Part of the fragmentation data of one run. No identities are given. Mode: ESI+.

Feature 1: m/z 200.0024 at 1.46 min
strong (>30%): 176.979 158.968 156.961 138.950 122.947
medium (5-30%): 194.988 184.930 177.974 176.892 175.975 174.974 169.204 162.913 157.955 150.950 142.956 141.954 140.960 134.938 131.973 129.977 124.938 120.952 118.934 116.927 115.984 114.959 101.947 96.939

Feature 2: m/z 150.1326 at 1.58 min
strong (>30%): 135.103 134.096 120.080
medium (5-30%): 136.969 136.107 135.819 134.943 133.089 132.076 118.064 117.932 116.936 115.049

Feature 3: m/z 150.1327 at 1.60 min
strong (>30%): 135.104 134.097 120.079
medium (5-30%): 136.105 133.093 122.098 121.082 117.067 108.082 107.087 107.050

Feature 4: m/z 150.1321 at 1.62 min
strong (>30%): 135.105 134.097 120.082
medium (5-30%): 136.109 136.071 133.976 132.080 124.994 121.086 116.930 113.940 108.080 107.070 104.050 92.047 91.051
weak (<5%): 145.015 122.019

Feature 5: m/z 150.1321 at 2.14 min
strong (>30%): 136.113 135.103 134.097
medium (5-30%): 135.992 133.976 133.955 133.162 122.955 122.091 120.080 118.987 116.932 107.071 95.069 93.073 92.052

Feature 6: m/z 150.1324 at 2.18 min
strong (>30%): 135.103 134.095
medium (5-30%): 140.948 136.911 136.105 134.944 132.080 120.076 116.928 107.072 106.063 104.048

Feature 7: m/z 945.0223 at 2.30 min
strong (>30%): 927.347 838.650 789.587 728.916

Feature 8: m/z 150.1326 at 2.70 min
strong (>30%): 135.103 134.095
medium (5-30%): 138.951 136.105 135.948 127.009 122.091 120.082 108.079 107.078 103.959 102.034 95.070 94.081 93.073 93.055
weak (<5%): 138.883 135.181

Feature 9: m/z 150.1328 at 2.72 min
strong (>30%): 135.103 134.097
medium (5-30%): 148.108 137.111 136.107 135.135 134.943 120.080 118.061 117.071 116.931 108.084 107.955 104.058 94.064 93.054 91.054 88.013
weak (<5%): 143.051 137.006

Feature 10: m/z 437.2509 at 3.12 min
strong (>30%): 418.866 415.780 380.179 377.754 374.847 369.212 361.925 350.872 344.848 344.305 335.863 328.984 327.088 324.950 315.965 305.866 304.142 299.960 295.205 276.979 266.102 265.070 263.924 263.146 258.895 250.145 247.089 226.915 216.930 205.038 181.081 170.005 158.017 120.079 110.071

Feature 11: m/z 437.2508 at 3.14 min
strong (>30%): 435.724 420.125 417.946 400.096 392.828 366.868 361.263 360.836 356.400 351.125 351.055 335.342 333.864 333.235 323.140 323.105 323.004 321.893 311.839 310.835 297.875 290.095 289.102 274.105 264.944 256.936 242.121 240.918 239.142 235.145 211.041 170.002 145.043 143.077 142.063 101.951

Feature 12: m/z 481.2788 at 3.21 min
strong (>30%): 479.207 477.208 475.405 448.819 439.908 403.347 387.004 379.198 375.290 361.361 360.106 357.102 353.164 337.196 314.834 308.100 305.058 296.125 295.110 276.175 268.118 263.084 253.109 248.825 248.072 212.109
medium (5-30%): 479.524 475.128 420.362 399.865 361.970

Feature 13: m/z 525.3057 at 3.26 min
strong (>30%): 521.145 424.197 419.855 418.856 413.441 411.920 410.907 409.033 402.882 398.890 396.342 394.332 387.379 386.863 386.334 385.330 382.160 379.352 372.065 358.909 332.356 331.859 331.022 327.033 309.138 297.170 281.144 274.029 267.121 267.043 235.884 226.048 197.978 157.020
medium (5-30%): 330.837 251.105

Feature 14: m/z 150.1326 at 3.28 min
strong (>30%): 135.104 134.095
medium (5-30%): 150.129 148.113 137.111 136.107 120.082 119.078 116.931 107.084 104.013 103.055 91.062 90.974
weak (<5%): 137.127 134.934 132.080 122.098 93.069

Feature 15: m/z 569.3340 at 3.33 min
strong (>30%): 547.161 512.159 509.775 472.988 468.838 465.732 462.884 462.713 461.960 456.369 447.383 444.853 435.803 425.819 414.920 412.835 410.872 396.974 396.934 372.885 367.852 359.242 358.048 349.930 324.910 324.875 302.883 301.904 300.170 299.950 253.163 223.129 211.084 179.966 160.986 107.964

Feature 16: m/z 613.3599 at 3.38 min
strong (>30%): 611.049 594.810 568.794 551.970 538.152 512.145 510.889 493.792 490.049 489.349 478.009 458.803 447.290 431.125 387.851 378.865 365.036 341.096 331.211 325.165 310.011 268.878 266.024 265.099 214.035 182.137 155.064 137.006
medium (5-30%): 477.817

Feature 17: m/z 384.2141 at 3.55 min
strong (>30%): 382.702 382.186 382.149 346.909 342.939 342.869 340.890 333.362 325.194 323.143 318.382 309.121 307.158 305.862 303.039 301.859 300.912 298.033 297.943 291.897 289.075 286.914 278.140 277.921 277.145 267.112 253.147 212.979 211.090 198.107 164.923 163.074 153.051 144.077 135.082 99.041

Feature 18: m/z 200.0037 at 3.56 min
strong (>30%): 176.980 174.976 158.970 140.959
medium (5-30%): 194.991 189.070 185.120 180.920 174.802 161.954 160.969 158.932 156.967 154.995 154.970 154.953 152.955 151.955 150.959 142.978 142.956 140.915 139.948 138.952 134.940 130.998 130.966 127.998 122.946 120.997 120.954 119.026 116.935 106.988 101.952 96.939

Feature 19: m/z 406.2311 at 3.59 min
strong (>30%): 399.050 384.893 372.354 370.161 363.126 357.234 349.167 349.118 346.090 345.939 345.047 340.864 336.937 336.867 329.872 321.001 313.895 312.923 310.870 308.087 304.090 295.157 293.140 274.886 261.911 261.183 260.078 232.025 212.956 197.047 166.094 152.190 150.025 123.041 112.988 109.100

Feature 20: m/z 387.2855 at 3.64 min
strong (>30%): 205.131
medium (5-30%): 223.143 206.133 196.127 178.119
weak (<5%): 336.367 325.919 305.326 297.861 295.109 292.908 291.911 277.891 265.135 258.946 255.996 207.136 205.172 187.110 178.152 171.096 155.072 101.065

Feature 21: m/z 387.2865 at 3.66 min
strong (>30%): 205.131
medium (5-30%): 206.135 178.119

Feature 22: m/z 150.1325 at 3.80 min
strong (>30%): 135.103 134.096
medium (5-30%): 136.105 120.081 118.065 107.072 106.064 94.064
weak (<5%): 148.108 133.098 133.070 122.097 121.086 116.935 110.874 108.079 104.052 96.084 93.065

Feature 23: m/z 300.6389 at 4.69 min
strong (>30%): 292.128 282.124 281.105 260.159 250.180 244.134 235.097 234.908 234.076 233.105 231.141 226.121 222.271 222.125 221.120 215.117 198.927 198.088 197.112 181.017 179.086 169.093 119.108 107.087 105.072 93.081

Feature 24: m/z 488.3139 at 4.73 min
strong (>30%): 481.238 471.344 471.286 470.288 452.279 447.876 441.848 427.224 419.200 414.272 413.266 412.233 403.471 402.832 388.907 381.869 366.830 366.079 355.874 355.386 344.205 337.701 337.163 321.893 321.244 298.277 251.134 241.035 239.105 225.974 204.020 189.040 183.038 179.112 175.031 169.090

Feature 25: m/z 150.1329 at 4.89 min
strong (>30%): 135.104 134.096
medium (5-30%): 136.107 122.095 121.085 120.080 106.064
weak (<5%): 133.089 124.076 122.019 119.072 118.065 115.051 109.085 108.907 108.082 107.070 91.051

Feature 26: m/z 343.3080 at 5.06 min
strong (>30%): 240.231
medium (5-30%): 341.198 314.121 309.920 277.092 267.913 252.910 244.928 244.860 241.231 237.860 230.956 215.026 214.927 211.107 194.000 188.007 184.179 184.049 173.023 170.992 165.164 160.993 137.048 136.095 123.081

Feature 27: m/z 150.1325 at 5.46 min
strong (>30%): 135.104 134.096
medium (5-30%): 136.106 122.094 121.084 120.081 118.065 106.064
weak (<5%): 136.138 119.076 117.067 115.056 107.073 95.071 91.053

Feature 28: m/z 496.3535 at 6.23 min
strong (>30%): 184.072 104.107
medium (5-30%): 478.330 460.002 451.133 425.211 410.864 401.885 378.690 377.135 374.855 367.214 341.121 323.258 297.205 295.156 279.116 274.158 273.262 265.170 265.106 258.118 251.194 250.179 249.176 203.102 200.011 199.038 185.887 185.086 179.104 158.969 137.134 133.029 124.994 106.113

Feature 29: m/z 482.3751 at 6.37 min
strong (>30%): 269.133 184.073 105.110 104.106
medium (5-30%): 480.251 420.819 407.213 395.872 395.235 388.843 350.988 350.868 347.258 327.135 309.171 307.856 304.329 303.032 296.153 293.205 293.106 283.342 276.135 266.947 265.119 257.201 240.100 224.019 220.929 202.001 188.917 186.077 181.091 164.079 162.094 121.106

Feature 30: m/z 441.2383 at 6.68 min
strong (>30%): 439.346 381.181 379.326 377.170 374.928 373.158 366.193 365.291 357.152 353.198 349.892 329.099 325.901 323.137 315.114 295.154 292.847 285.951 281.168 277.092 271.161 250.939 248.941 247.878 238.957 232.944 226.157 225.066 221.109 211.130 211.038 182.084 180.072 171.104 168.074 165.169

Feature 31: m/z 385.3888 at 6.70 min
strong (>30%): 325.327 324.325
medium (5-30%): 383.142 357.366 348.367 327.700 327.177 326.333 323.112 323.040 316.184 297.892 297.171 282.097 234.910 226.912 213.072 206.114 195.099 193.092 162.068 151.141 125.136 123.076 121.060 118.070
weak (<5%): 327.350 324.368 323.727 322.271 295.906 269.946

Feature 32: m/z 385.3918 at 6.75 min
strong (>30%): 324.326
medium (5-30%): 383.364 360.235 326.311 325.333 287.123 239.080 214.924 189.966 188.928 182.113 143.101 137.057 135.008 123.041
weak (<5%): 325.097 321.254 139.029

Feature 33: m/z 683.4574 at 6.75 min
strong (>30%): 681.438 638.758 638.395 627.341 619.084 574.790 566.811 558.987 466.814 451.183 446.213 440.197 432.208 398.847 391.268 368.895 350.939 312.961 311.214 311.189 261.109 218.133 200.941 158.957 135.000 108.950
medium (5-30%): 273.710

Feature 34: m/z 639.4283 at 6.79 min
strong (>30%): 637.507 637.351 563.269 558.776 553.122 537.189 531.140 510.768 498.883 497.262 471.401 454.882 444.274 437.850 427.229 405.268 379.222 376.912 371.292 359.159 351.133 338.352 338.177 335.124 325.216 325.162 315.191 313.085 312.233 305.208 304.191 293.140 283.265 269.133 217.135 107.964

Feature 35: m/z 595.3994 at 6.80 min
strong (>30%): 593.433 593.370 593.278 592.333 509.254 485.246 483.267 480.763 478.205 460.818 443.800 441.836 391.209 385.898 381.209 373.150 369.235 358.888 335.127 331.222 324.907 320.182 317.201 315.092 311.135 309.174 301.140 283.151 271.318 270.315 256.965 253.072 237.137 232.941 207.096 174.093

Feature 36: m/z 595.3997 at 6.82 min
strong (>30%): 593.370 592.404 589.154 571.231 558.653 549.373 535.298 533.384 530.813 493.275 486.816 475.406 473.312 445.255 437.312 413.251 397.175 365.158 353.168 319.228 305.215 302.145 301.150 291.153 288.923 263.188 260.158 254.892 239.126 216.924 210.079 207.107 191.098 125.127 123.079 109.104

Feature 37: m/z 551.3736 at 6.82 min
strong (>30%): 549.377 547.952 503.190 497.287 491.323 486.702 473.342 472.308 429.118 415.406 412.232 390.265 375.849 370.885 362.819 351.868 351.215 350.857 341.051 335.123 323.176 313.856 310.859 300.884 295.150 279.888 270.317 235.130 230.928 226.112 223.087 218.145 194.934 179.064 135.003 107.964

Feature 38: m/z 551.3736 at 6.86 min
strong (>30%): 549.383 549.336 549.299 547.086 533.375 528.835 491.394 487.260 479.167 471.335 464.739 464.225 441.308 414.758 405.192 393.258 381.224 373.257 371.859 361.248 348.252 346.272 338.923 334.169 271.318 262.920 241.026 233.148 229.196 223.090 207.095 191.029 153.048 148.077 133.063 124.043

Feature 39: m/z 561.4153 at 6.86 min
strong (>30%): 559.303 502.369 499.327 494.885 470.830 456.228 450.820 443.321 425.802 421.889 413.077 406.262 401.343 401.283 399.316 391.209 372.427 366.250 360.873 359.151 354.872 347.165 341.004 329.240 321.203 290.166 282.110 275.134 274.913 250.992 250.961 240.918 151.073 140.148 127.078 124.081

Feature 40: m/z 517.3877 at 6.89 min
strong (>30%): 515.203 484.076 483.341 469.812 458.292 455.196 450.858 432.808 420.913 419.249 404.988 386.887 383.267 363.293 362.873 360.885 354.891 333.246 323.831 323.108 318.858 305.175 287.096 269.107 254.111 243.070 241.103 239.136 237.127 233.108 233.023 230.170 224.129 221.118 207.101 108.090

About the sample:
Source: Acropora yongei
Mass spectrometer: maXis
Run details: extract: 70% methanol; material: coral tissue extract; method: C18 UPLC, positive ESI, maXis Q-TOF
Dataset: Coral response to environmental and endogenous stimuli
